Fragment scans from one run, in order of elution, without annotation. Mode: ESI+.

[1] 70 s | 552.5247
strong (>30%): 386.007 386.998 387.967
weak (<5%): 221.943 343.957 357.973 385.021 388.920 389.231

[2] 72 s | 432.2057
strong (>30%): 266.953 385.984
medium (5-30%): 267.934 385.083 387.012 387.926
weak (<5%): 238.963 389.979 404.978 413.023

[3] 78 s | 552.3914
strong (>30%): 385.905 386.994 387.919
medium (5-30%): 389.076 505.900 506.881 507.127 509.967 533.037 542.776

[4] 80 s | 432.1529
strong (>30%): 266.943 385.988
medium (5-30%): 338.122 355.149 385.141 386.949 387.899 410.477 412.966 423.084

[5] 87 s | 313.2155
strong (>30%): 267.171 295.077
medium (5-30%): 174.198 211.166 227.075 227.992 238.947 257.151 268.152 294.081

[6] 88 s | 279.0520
strong (>30%): 135.167 149.094 163.045 201.154 218.995 222.159 259.778 260.774 261.062 263.878

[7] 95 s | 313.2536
strong (>30%): 267.172 295.160
medium (5-30%): 169.079 173.138 187.069 227.172 228.154 253.025 257.237 268.194

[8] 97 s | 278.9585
strong (>30%): 148.950 180.157 218.914 220.031 231.012 232.023 234.947 255.304 258.978 261.279

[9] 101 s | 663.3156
strong (>30%): 551.251 607.261 608.240
medium (5-30%): 495.183 552.237 608.436 609.365 627.928 644.181 644.899

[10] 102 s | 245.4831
strong (>30%): 120.078 199.151 217.031 228.009 229.084
medium (5-30%): 200.053 227.054 227.215 232.866 241.928

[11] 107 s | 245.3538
strong (>30%): 120.108 217.139
medium (5-30%): 129.896 186.959 199.209 211.991 214.022 223.921 227.081 228.006

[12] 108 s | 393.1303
strong (>30%): 149.070 268.182 320.009 330.032
medium (5-30%): 269.066 279.100 323.181 331.945 335.162 352.158

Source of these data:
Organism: Fungi
Acquired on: amaZon X
Study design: Crude extracts of many fungal strains isolated from plant root endosphere were profiled by UPLC-ESI-MS/MS for chemotaxonomy. Each run is a different strain in pure culture.
Preparation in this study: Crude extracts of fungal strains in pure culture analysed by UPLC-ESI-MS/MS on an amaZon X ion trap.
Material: crude extract of pure fungal culture
Method: UPLC-ESI-MS/MS, amaZon X
Setting: root endosphere isolate
Study: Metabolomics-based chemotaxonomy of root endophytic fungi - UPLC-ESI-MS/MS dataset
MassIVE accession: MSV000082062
